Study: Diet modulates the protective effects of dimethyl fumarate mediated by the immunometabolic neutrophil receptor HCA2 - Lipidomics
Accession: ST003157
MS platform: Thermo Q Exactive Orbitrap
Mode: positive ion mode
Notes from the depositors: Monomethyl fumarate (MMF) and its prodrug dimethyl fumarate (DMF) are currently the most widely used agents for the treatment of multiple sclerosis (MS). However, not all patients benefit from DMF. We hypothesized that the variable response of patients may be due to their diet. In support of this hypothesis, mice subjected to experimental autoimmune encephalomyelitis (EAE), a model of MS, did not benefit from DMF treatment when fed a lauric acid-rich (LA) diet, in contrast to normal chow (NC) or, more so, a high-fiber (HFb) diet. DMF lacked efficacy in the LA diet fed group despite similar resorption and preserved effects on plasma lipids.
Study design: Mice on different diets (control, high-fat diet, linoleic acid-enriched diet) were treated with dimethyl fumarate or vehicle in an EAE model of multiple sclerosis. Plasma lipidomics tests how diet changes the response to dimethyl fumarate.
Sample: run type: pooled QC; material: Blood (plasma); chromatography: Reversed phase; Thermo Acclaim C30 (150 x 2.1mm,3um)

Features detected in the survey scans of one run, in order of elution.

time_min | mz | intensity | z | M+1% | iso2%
12.18 | 651.5365 | 2.6e5 | - | - | -
12.22 | 589.4807 | 8.3e6 | 1 | 40 | 8
12.22 | 637.5560 | 3.3e6 | 1 | 51 | 13
12.22 | 800.5588 | 2.8e6 | 1 | 51 | -
12.22 | 770.5700 | 2.2e6 | 1 | 55 | -
12.22 | 549.4881 | 1.6e6 | 1 | 41 | -
12.22 | 822.5405 | 1.4e6 | 1 | 50 | -
12.22 | 629.5511 | 1.1e6 | 1 | 44 | -
12.22 | 1155.9719 | 7.7e5 | 1 | 74 | -
12.22 | 584.5256 | 7.1e5 | 1 | 46 | -
12.22 | 890.5261 | 6.0e5 | - | - | -
12.22 | 792.5533 | 5.8e5 | - | - | -
12.22 | 1451.1062 | 5.6e5 | 1 | 81 | -
12.22 | 958.5139 | 4.6e5 | - | - | -
12.22 | 724.5271 | 3.9e5 | - | - | -
12.22 | 1524.1711 | 2.3e5 | - | - | -
12.27 | 822.6364 | 9.2e6 | 1 | 54 | -
12.27 | 660.5569 | 5.7e6 | 1 | 41 | 11
12.27 | 958.6900 | 4.3e6 | 1 | 63 | 20
12.27 | 643.5302 | 2.6e6 | 1 | 45 | -
12.27 | 844.6187 | 2.4e6 | 1 | 52 | -
12.27 | 625.5195 | 1.6e6 | 1 | 41 | -
12.27 | 681.4856 | 1.2e6 | - | - | -
12.27 | 589.5554 | 8.5e5 | 1 | 45 | -
12.27 | 1411.1112 | 7.1e5 | 1 | 85 | -
12.27 | 339.2891 | 5.9e5 | - | - | -
12.27 | 980.6724 | 5.2e5 | - | - | -
12.27 | 1385.0954 | 3.0e5 | - | - | -
12.27 | 1026.5614 | 2.5e5 | - | - | -
12.32 | 770.6056 | 6.9e6 | 1 | 54 | -
12.32 | 890.5861 | 3.9e6 | 1 | 52 | -
12.32 | 1465.1212 | 1.4e6 | - | - | -
12.32 | 792.5887 | 1.3e6 | 1 | 46 | -
12.32 | 1477.1209 | 1.2e6 | 1 | 115 | 64
12.32 | 886.5907 | 1.1e6 | - | - | -
12.32 | 728.5600 | 8.6e5 | 1 | 50 | -
12.32 | 1503.1364 | 6.7e5 | 1 | 100 | -
12.32 | 958.5721 | 5.5e5 | - | - | -
12.32 | 907.5747 | 3.2e5 | - | - | -
12.32 | 976.7362 | 2.6e5 | - | - | -
12.38 | 984.7055 | 3.9e6 | 1 | 66 | 21
12.38 | 774.5421 | 3.1e6 | 1 | 36 | -
12.38 | 611.5404 | 2.7e6 | 1 | 37 | -
12.38 | 605.5503 | 1.8e6 | 1 | 37 | -
12.38 | 850.6293 | 1.5e6 | - | - | -
12.38 | 1590.1812 | 1.3e6 | 1 | 89 | -
12.38 | 1415.1028 | 1.1e6 | - | - | -
12.38 | 838.7144 | 9.8e5 | - | - | -
12.38 | 838.5473 | 8.7e5 | - | - | -
12.38 | 1554.1770 | 7.7e5 | - | - | -
12.38 | 801.6977 | 7.0e5 | - | - | -
12.38 | 1453.1164 | 6.1e5 | 1 | 56 | -
12.38 | 996.5894 | 2.6e5 | - | - | -
12.45 | 812.6970 | 3.8e6 | 1 | 53 | -
12.45 | 1564.1663 | 3.0e6 | 1 | 115 | 53
12.45 | 1612.2300 | 2.7e6 | 1 | 110 | 64
12.45 | 1634.2120 | 2.6e6 | 1 | 107 | 59
12.45 | 1427.1046 | 1.8e6 | 1 | 92 | -
12.45 | 812.6802 | 1.5e6 | - | - | -
12.45 | 1586.1414 | 1.5e6 | 1 | 79 | 56
12.45 | 1464.8927 | 1.4e6 | 1 | 87 | 69
12.45 | 1609.2318 | 1.1e6 | 1 | 76 | -
12.45 | 1609.1327 | 1.1e6 | 1 | 79 | -
12.45 | 1526.8637 | 1.1e6 | 1 | 96 | 39
12.45 | 1630.2107 | 1.1e6 | 1 | 130 | -
12.45 | 1575.5452 | 8.4e5 | 2 | 143 | -
12.45 | 1797.3148 | 8.1e5 | - | - | -
12.45 | 774.9297 | 7.4e5 | 1 | 42 | -
12.45 | 1620.1875 | 7.2e5 | - | - | -
12.45 | 1198.9861 | 7.1e5 | - | - | -
12.45 | 888.6480 | 6.4e5 | - | - | -
12.45 | 1570.0483 | 6.2e5 | - | - | -
12.45 | 1169.7410 | 5.9e5 | 2 | 146 | -
12.45 | 1660.2318 | 5.9e5 | 1 | 106 | -
12.45 | 2294.5064 | 5.3e5 | - | - | -
12.45 | 828.5985 | 4.6e5 | 2 | 111 | -
12.45 | 1527.3667 | 3.1e5 | - | - | -
12.45 | 1594.8557 | 3.1e5 | - | - | -
12.50 | 1624.2243 | 6.9e6 | 1 | 101 | 54
12.50 | 1646.2065 | 6.4e6 | 1 | 105 | 58
12.50 | 850.5719 | 2.7e6 | 1 | 57 | -
12.50 | 1672.2238 | 1.8e6 | 1 | 113 | 59
12.50 | 928.6013 | 1.7e6 | 1 | 55 | 24
12.50 | 1240.4026 | 1.5e6 | 2 | 120 | -
12.50 | 835.0976 | 1.1e6 | - | - | -
12.50 | 871.6684 | 1.0e6 | 1 | 60 | -
12.50 | 1418.0880 | 9.8e5 | - | - | -
12.50 | 725.1634 | 9.5e5 | - | - | -
12.50 | 1254.4117 | 8.9e5 | - | - | -
12.50 | 1180.7311 | 8.8e5 | 2 | 149 | -
12.50 | 1228.9034 | 6.5e5 | - | - | -
12.50 | 1234.4049 | 6.0e5 | 2 | 166 | -
12.50 | 824.1071 | 5.1e5 | - | - | -
12.50 | 870.6686 | 3.5e5 | - | - | -
12.50 | 817.6302 | 3.3e5 | - | - | -
12.55 | 902.5855 | 1.0e7 | 1 | 53 | 17
12.55 | 766.6109 | 5.7e6 | 1 | 54 | 12
12.55 | 1187.9614 | 2.4e6 | 1 | 67 | -
12.55 | 970.5727 | 1.4e6 | - | - | -
12.55 | 621.4491 | 1.1e6 | - | - | -
12.55 | 383.3149 | 9.2e5 | - | - | -
12.55 | 628.5508 | 8.7e5 | - | - | -
12.55 | 892.5568 | 6.4e5 | - | - | -
12.55 | 657.5810 | 6.2e5 | - | - | -
12.55 | 704.5583 | 4.0e5 | - | - | -
12.55 | 1226.9161 | 3.5e5 | - | - | -
12.55 | 1606.2067 | 3.4e5 | - | - | -
12.59 | 848.6512 | 7.1e6 | 1 | 54 | 12
12.59 | 870.6346 | 1.3e6 | 1 | 34 | -
12.59 | 875.6237 | 1.0e6 | - | - | -
12.59 | 1563.5440 | 3.2e5 | - | - | -
12.66 | 807.6351 | 1.1e7 | 1 | 52 | 13
12.66 | 862.6291 | 7.0e6 | 1 | 52 | -
12.66 | 934.6898 | 2.1e6 | 1 | 55 | -
12.70 | 575.5033 | 7.2e6 | 1 | 37 | -
12.70 | 781.6212 | 6.3e6 | - | - | -
12.70 | 794.6025 | 6.0e6 | 1 | 45 | -
12.70 | 852.5702 | 3.6e6 | 1 | 45 | -
12.70 | 820.6198 | 3.4e6 | 1 | 55 | -
12.70 | 716.5951 | 1.7e6 | - | - | -
12.70 | 805.6301 | 1.0e6 | - | - | -
12.70 | 849.6125 | 4.3e5 | - | - | -
12.77 | 1572.1898 | 9.1e6 | 1 | 93 | 59
12.77 | 1403.1047 | 9.1e6 | 1 | 98 | -
12.77 | 610.5409 | 5.9e6 | 1 | 46 | -
12.77 | 1191.3930 | 2.6e6 | 2 | 162 | -
12.77 | 1582.2004 | 2.0e6 | 1 | 75 | 107
12.77 | 960.7072 | 1.6e6 | - | - | -
12.77 | 2244.4893 | 1.4e6 | - | - | -
12.83 | 754.5740 | 1.1e7 | 1 | 44 | 13
12.83 | 1429.1204 | 7.8e6 | 1 | 91 | 45
12.83 | 728.5594 | 6.8e6 | 1 | 40 | -
12.83 | 826.5712 | 4.5e6 | 1 | 47 | 23
12.83 | 1625.2229 | 4.1e6 | 1 | 86 | 44
12.83 | 1516.1656 | 3.6e6 | 1 | 113 | -
12.83 | 1560.2286 | 3.4e6 | 1 | 78 | -
12.83 | 817.6423 | 2.7e6 | - | - | -
12.83 | 641.5115 | 2.7e6 | 1 | 36 | -
12.83 | 1979.4999 | 2.3e6 | 1 | 136 | -
12.83 | 1980.0033 | 2.3e6 | 2 | 137 | -
12.83 | 1217.9112 | 2.3e6 | - | - | -
12.83 | 788.4763 | 2.2e6 | - | - | -
12.83 | 788.8647 | 2.1e6 | - | - | -
12.83 | 1755.3042 | 2.0e6 | - | - | -
12.83 | 788.3883 | 1.7e6 | - | - | -
12.83 | 2021.9942 | 1.6e6 | - | - | -
12.83 | 1514.1635 | 1.6e6 | - | - | -
12.83 | 966.6962 | 1.5e6 | - | - | -
12.83 | 1590.2270 | 1.4e6 | - | - | -
12.83 | 1547.2576 | 1.3e6 | - | - | -
12.83 | 1538.1526 | 1.1e6 | - | - | -
12.83 | 337.2728 | 9.2e5 | - | - | -
12.87 | 636.5558 | 1.1e7 | 1 | 50 | 12
12.87 | 601.5181 | 1.1e7 | 1 | 46 | -
12.87 | 1992.0091 | 7.0e6 | 2 | 203 | -
12.87 | 2386.3134 | 6.8e6 | 2 | 198 | -
12.87 | 1542.1820 | 6.3e6 | 1 | 100 | 54
12.87 | 850.6302 | 6.3e6 | 1 | 51 | 20
12.87 | 2385.8127 | 6.1e6 | 1 | 219 | -
12.87 | 1193.4113 | 4.7e6 | 2 | 128 | -
12.87 | 1587.2169 | 4.6e6 | 2 | 144 | -
12.87 | 1981.5147 | 3.9e6 | - | - | -
12.87 | 799.6064 | 3.1e6 | 2 | 98 | -
12.87 | 613.5558 | 3.0e6 | 1 | 46 | -
12.87 | 1632.1976 | 2.6e6 | 2 | 197 | -
12.87 | 2022.4931 | 1.6e6 | - | - | -
12.87 | 2035.0042 | 1.5e6 | - | - | -
12.87 | 619.5289 | 1.5e6 | - | - | -
12.87 | 1638.2407 | 1.5e6 | - | - | -
12.87 | 1596.1839 | 1.4e6 | 1 | 103 | -
12.87 | 801.1126 | 1.2e6 | - | - | -
12.87 | 2453.8058 | 1.1e6 | 1 | 104 | -
12.87 | 1987.5032 | 1.0e6 | - | - | -
12.87 | 2017.5434 | 9.8e5 | - | - | -
12.87 | 1548.1833 | 9.0e5 | - | - | -
12.87 | 1607.2085 | 8.6e5 | - | - | -
12.87 | 2013.0049 | 8.6e5 | 1 | 122 | -
12.87 | 1568.1812 | 7.9e5 | - | - | -
12.93 | 826.6306 | 9.4e6 | 1 | 46 | 12
12.93 | 2026.5047 | 4.4e6 | 2 | 145 | -
12.93 | 1601.2956 | 4.2e6 | - | - | -
12.93 | 1609.7341 | 2.9e6 | 2 | 274 | -
12.93 | 2003.5334 | 2.1e6 | 2 | 254 | -
12.93 | 770.5704 | 2.0e6 | - | - | -
12.93 | 990.7029 | 2.0e6 | 1 | 76 | 48
12.93 | 788.7567 | 1.8e6 | - | - | -
12.93 | 2397.8383 | 1.7e6 | 2 | 177 | -
12.93 | 751.5265 | 1.5e6 | 1 | 49 | -
12.93 | 1643.7272 | 1.4e6 | 2 | 178 | -
12.93 | 780.5898 | 1.4e6 | - | - | -
12.93 | 1243.8783 | 1.2e6 | - | - | -
12.93 | 1604.6918 | 1.2e6 | - | - | -
12.93 | 1627.6836 | 1.1e6 | - | - | -
12.93 | 2411.8406 | 1.1e6 | - | - | -
12.93 | 1233.8812 | 1.0e6 | - | - | -
12.93 | 1570.1847 | 1.0e6 | 1 | 74 | -
12.93 | 2061.4976 | 1.0e6 | - | - | -
12.93 | 810.6767 | 9.9e5 | - | - | -
12.93 | 1642.2077 | 8.3e5 | - | - | -
12.93 | 872.5669 | 6.2e5 | - | - | -
12.98 | 1621.2609 | 1.0e7 | 1 | 111 | 54
12.98 | 1666.1932 | 5.2e6 | 1 | 140 | 65
12.98 | 1215.9306 | 4.8e6 | 2 | 122 | -
12.98 | 1238.3968 | 2.9e6 | 2 | 164 | -
12.98 | 1249.9248 | 1.5e6 | 2 | 132 | -
12.98 | 1689.2445 | 1.4e6 | 1 | 88 | -
12.98 | 1666.6925 | 1.3e6 | - | - | -
12.98 | 1640.7023 | 1.1e6 | 1 | 76 | -
12.98 | 2037.5291 | 1.0e6 | 2 | 194 | -
12.98 | 1652.2496 | 8.6e5 | - | - | -
12.98 | 1679.2187 | 7.3e5 | 1 | 103 | -
12.98 | 845.0906 | 6.9e5 | - | - | -
12.98 | 1234.3835 | 6.2e5 | - | - | -
13.04 | 811.0997 | 2.9e6 | - | - | -
13.04 | 742.6100 | 1.6e6 | - | - | -
13.04 | 847.6636 | 1.2e6 | - | - | -
13.04 | 1272.3887 | 1.2e6 | 2 | 202 | -
13.04 | 822.1241 | 1.1e6 | - | - | -
13.04 | 1284.4208 | 1.0e6 | - | - | -
13.04 | 1734.1781 | 9.8e5 | 1 | 90 | 81
13.04 | 1306.8877 | 8.2e5 | - | - | -
13.04 | 1247.8926 | 6.1e5 | - | - | -
13.08 | 864.6475 | 8.3e6 | 1 | 56 | 16
13.08 | 946.5738 | 3.0e6 | 1 | 51 | 14
13.08 | 895.5766 | 2.1e6 | 1 | 53 | -
13.08 | 1014.5619 | 1.6e6 | 1 | 42 | -
13.08 | 901.6376 | 1.5e6 | 1 | 74 | -
13.08 | 868.5555 | 1.3e6 | 1 | 42 | -
13.08 | 892.6018 | 1.2e6 | 1 | 63 | -
13.08 | 803.6626 | 5.3e5 | - | - | -
13.08 | 753.6143 | 4.1e5 | - | - | -
13.08 | 627.5361 | 3.1e5 | - | - | -
13.15 | 1482.9039 | 1.5e6 | 1 | 77 | 67
13.15 | 1593.2461 | 1.4e6 | 1 | 59 | 67
13.15 | 686.5734 | 1.4e6 | 1 | 40 | -
13.15 | 764.6412 | 1.3e6 | 1 | 58 | -
13.15 | 1479.1363 | 1.2e6 | 1 | 95 | -
13.15 | 782.6530 | 1.1e6 | - | - | -
13.15 | 886.6288 | 1.0e6 | 1 | 48 | -
13.15 | 984.7060 | 1.0e6 | - | - | -
13.15 | 1082.5485 | 8.6e5 | 1 | 65 | 20
13.15 | 734.6051 | 6.9e5 | 1 | 41 | -
13.15 | 602.5873 | 6.6e5 | - | - | -
13.15 | 936.5448 | 4.3e5 | - | - | -
13.15 | 822.5984 | 3.9e5 | - | - | -
13.15 | 902.5880 | 2.4e5 | - | - | -
13.20 | 804.6311 | 2.3e6 | 1 | 46 | -
13.20 | 691.5288 | 1.6e6 | 1 | 49 | -
13.20 | 929.7329 | 1.2e6 | - | - | -
13.20 | 1650.2338 | 9.0e5 | 1 | 75 | -
13.20 | 1504.8850 | 8.0e5 | - | - | -
13.20 | 823.6040 | 7.4e5 | - | - | -
13.20 | 1499.9312 | 6.4e5 | 1 | 102 | -
13.20 | 1518.1837 | 5.6e5 | 1 | 99 | -
13.20 | 1167.8106 | 5.5e5 | 1 | 93 | -
13.20 | 1506.8983 | 5.5e5 | - | - | -
13.20 | 1230.9202 | 4.5e5 | - | - | -
13.24 | 822.6358 | 8.4e6 | 1 | 54 | -
13.24 | 730.5755 | 5.2e6 | 1 | 51 | 12
13.24 | 904.6017 | 5.1e6 | 1 | 51 | 16
13.24 | 698.2557 | 2.5e6 | 1 | 63 | 45
13.24 | 589.5559 | 2.1e6 | 1 | 41 | -
13.24 | 852.5886 | 1.1e6 | 1 | 47 | -
13.24 | 928.6015 | 1.1e6 | 1 | 54 | -
13.24 | 752.5576 | 1.0e6 | 1 | 45 | -
13.24 | 1628.2553 | 8.4e5 | 1 | 85 | 39
13.24 | 848.6135 | 7.8e5 | 1 | 64 | -
13.24 | 921.5914 | 7.7e5 | 1 | 38 | -
13.24 | 800.5589 | 6.4e5 | 1 | 43 | -
13.24 | 774.5413 | 5.3e5 | - | - | -
13.24 | 772.5860 | 5.0e5 | - | - | -
13.24 | 760.6210 | 4.9e5 | 1 | 58 | -
13.24 | 807.5747 | 3.8e5 | - | - | -
13.24 | 663.5737 | 3.7e5 | - | - | -
13.24 | 734.5709 | 3.2e5 | - | - | -
13.24 | 795.6093 | 3.0e5 | - | - | -
13.24 | 819.6063 | 2.3e5 | - | - | -
13.30 | 860.6140 | 7.9e6 | 1 | 55 | -
13.30 | 605.5850 | 6.5e6 | 1 | 44 | 8
13.30 | 1398.1499 | 5.9e6 | 1 | 91 | 44
13.30 | 778.5767 | 4.0e6 | 1 | 55 | -
13.30 | 778.6186 | 3.6e6 | 1 | 46 | -
13.30 | 1424.1651 | 3.2e6 | 1 | 90 | 44
13.30 | 844.6189 | 2.1e6 | 1 | 64 | -
13.30 | 626.5143 | 1.7e6 | 1 | 31 | -
13.30 | 738.6249 | 1.6e6 | 1 | 47 | -
13.30 | 641.5122 | 1.6e6 | - | - | -
13.30 | 756.6359 | 1.5e6 | 1 | 49 | -
13.30 | 875.6233 | 1.3e6 | 1 | 47 | 16
13.30 | 1395.1878 | 1.2e6 | 1 | 72 | -
13.30 | 346.3331 | 9.1e5 | - | - | -
13.30 | 832.5821 | 8.4e5 | 1 | 59 | -
13.30 | 299.2579 | 7.3e5 | - | - | -
13.30 | 968.7110 | 6.6e5 | - | - | -
13.30 | 678.5284 | 6.0e5 | - | - | -
13.30 | 576.5714 | 5.8e5 | - | - | -
13.30 | 918.6180 | 4.5e5 | - | - | -
13.30 | 900.6857 | 4.2e5 | 1 | 60 | -
13.30 | 943.6126 | 4.2e5 | 1 | 70 | -
13.30 | 894.5697 | 4.1e5 | - | - | -
13.30 | 858.5994 | 4.1e5 | 1 | 52 | -
13.30 | 1397.1314 | 3.9e5 | - | - | -
13.30 | 1422.2126 | 3.8e5 | - | - | -
13.30 | 822.5394 | 3.4e5 | - | - | -
13.30 | 804.5538 | 2.9e5 | 1 | 73 | -
13.35 | 746.5712 | 6.1e6 | 1 | 49 | 11
13.35 | 798.6379 | 5.5e6 | 1 | 47 | 8
13.35 | 609.5342 | 3.3e6 | - | - | -
13.35 | 605.5513 | 2.6e6 | 1 | 42 | 10
13.35 | 1197.0858 | 1.9e6 | - | - | -
13.35 | 780.6284 | 1.7e6 | - | - | -
13.35 | 820.6192 | 1.3e6 | 1 | 60 | -
13.35 | 768.5532 | 1.2e6 | 1 | 41 | -
13.35 | 569.5415 | 8.7e5 | - | - | -
13.35 | 837.6843 | 6.5e5 | - | - | -
13.35 | 780.5537 | 5.3e5 | - | - | -
13.35 | 604.5784 | 4.2e5 | - | - | -
13.35 | 1535.1825 | 3.6e5 | - | - | -
13.35 | 791.5409 | 3.5e5 | - | - | -
13.35 | 876.5724 | 2.7e5 | - | - | -
13.40 | 667.5284 | 2.3e6 | 1 | 40 | -
13.40 | 890.6646 | 9.8e5 | 1 | 62 | 22
13.40 | 662.5734 | 4.5e5 | - | - | -
13.40 | 603.4967 | 4.1e5 | - | - | -
13.40 | 858.5233 | 2.5e5 | - | - | -
13.45 | 824.6521 | 5.2e6 | 1 | 52 | 12
13.45 | 942.6965 | 1.6e6 | 1 | 58 | 21
13.45 | 1470.9075 | 7.8e5 | 1 | 80 | -
13.45 | 641.5879 | 6.7e5 | 1 | 50 | -
13.45 | 1492.8895 | 4.8e5 | 1 | 84 | -
13.45 | 1487.9325 | 3.9e5 | - | - | -
13.45 | 792.5914 | 3.1e5 | 1 | 65 | -
13.45 | 964.6782 | 2.9e5 | 1 | 63 | -
13.49 | 830.6488 | 5.4e6 | 1 | 53 | 14
13.49 | 790.6571 | 1.3e6 | 1 | 58 | 15
13.49 | 808.6692 | 1.2e6 | 1 | 54 | -
13.49 | 628.6041 | 8.5e5 | 1 | 48 | -
13.49 | 1337.8703 | 3.2e5 | 1 | 81 | -
13.49 | 1359.8526 | 2.9e5 | 1 | 82 | -
13.49 | 1518.9066 | 2.4e5 | 1 | 78 | -
13.52 | 1496.9224 | 3.5e5 | 1 | 86 | 53
13.56 | 872.6534 | 1.7e6 | 1 | 57 | -
13.56 | 629.5130 | 4.7e5 | 1 | 55 | -
13.56 | 548.5049 | 4.5e5 | 1 | 42 | -
13.56 | 553.4604 | 3.6e5 | 1 | 40 | -
13.60 | 765.5619 | 6.1e5 | 1 | 77 | -
13.60 | 1108.5664 | 3.4e5 | 1 | 83 | 25
13.63 | 972.5910 | 9.1e5 | 1 | 53 | -
13.63 | 1040.5788 | 5.0e5 | 1 | 64 | -
13.63 | 761.6544 | 4.6e5 | 1 | 58 | 19
13.63 | 886.5940 | 3.8e5 | 1 | 59 | -
13.63 | 990.7467 | 3.0e5 | 1 | 68 | -
13.63 | 619.4922 | 2.6e5 | - | - | -
13.68 | 565.5677 | 2.2e6 | 1 | 38 | 7
13.68 | 587.5495 | 1.3e6 | 1 | 37 | -
13.68 | 665.5881 | 8.7e5 | 1 | 52 | 12
13.68 | 852.6475 | 6.9e5 | 1 | 43 | -
13.68 | 810.6384 | 6.6e5 | - | - | -
13.68 | 881.6396 | 4.0e5 | 1 | 56 | -
13.68 | 864.6114 | 2.9e5 | 1 | 63 | -
13.71 | 796.5866 | 2.5e5 | 1 | 48 | -
13.75 | 831.6953 | 2.3e6 | 1 | 57 | 16
13.75 | 826.6314 | 2.1e6 | 1 | 53 | -
13.78 | 846.6377 | 5.4e6 | 1 | 55 | -
13.78 | 868.6204 | 1.1e6 | 1 | 50 | -
13.78 | 639.5722 | 6.4e5 | 1 | 44 | -
13.78 | 853.6815 | 5.4e5 | 1 | 63 | -
13.78 | 855.6236 | 4.8e5 | 1 | 48 | -
13.78 | 860.5780 | 4.8e5 | 1 | 47 | -
13.78 | 764.6419 | 3.8e5 | 1 | 56 | -
13.78 | 957.6279 | 3.7e5 | 1 | 52 | -
13.78 | 782.6546 | 3.5e5 | 1 | 32 | -
13.78 | 882.5611 | 2.7e5 | 1 | 56 | -
13.78 | 718.5757 | 2.5e5 | - | - | -
13.82 | 821.6513 | 7.5e6 | 1 | 52 | 13
13.82 | 889.6403 | 1.1e6 | 1 | 49 | 15
13.82 | 756.5917 | 5.0e5 | 1 | 48 | -
13.82 | 1025.6163 | 2.3e5 | 1 | 61 | -
13.87 | 1492.8886 | 6.6e6 | 1 | 83 | 39
13.87 | 1487.9342 | 5.7e6 | 1 | 81 | 40
13.87 | 682.6357 | 1.3e6 | 1 | 43 | 10
13.87 | 1514.8695 | 1.2e6 | 1 | 102 | 43
13.87 | 844.6882 | 1.1e6 | 1 | 57 | -
13.87 | 768.9306 | 1.0e6 | 2 | 81 | -
13.87 | 1582.8585 | 5.4e5 | 1 | 96 | 43
13.87 | 1515.3722 | 4.3e5 | 2 | 291 | -
13.87 | 964.7312 | 4.1e5 | 1 | 57 | -
13.87 | 1452.8953 | 3.4e5 | 1 | 99 | 73
13.87 | 986.7164 | 3.4e5 | 1 | 59 | -
13.87 | 634.5754 | 3.1e5 | 1 | 34 | -
13.87 | 1168.2630 | 2.3e5 | 2 | 120 | -
13.92 | 641.5126 | 7.2e5 | 1 | 41 | -
13.92 | 835.6671 | 6.2e5 | 1 | 34 | -
13.92 | 918.6957 | 3.0e5 | 1 | 59 | -
13.92 | 664.6247 | 2.6e5 | 1 | 47 | -
13.95 | 629.5132 | 3.4e5 | 1 | 42 | -
13.95 | 649.5180 | 2.8e5 | - | - | -
13.95 | 691.5312 | 2.6e5 | 1 | 49 | -
13.95 | 756.6273 | 2.4e5 | 1 | 54 | -
13.98 | 805.6810 | 1.2e6 | 1 | 51 | 11
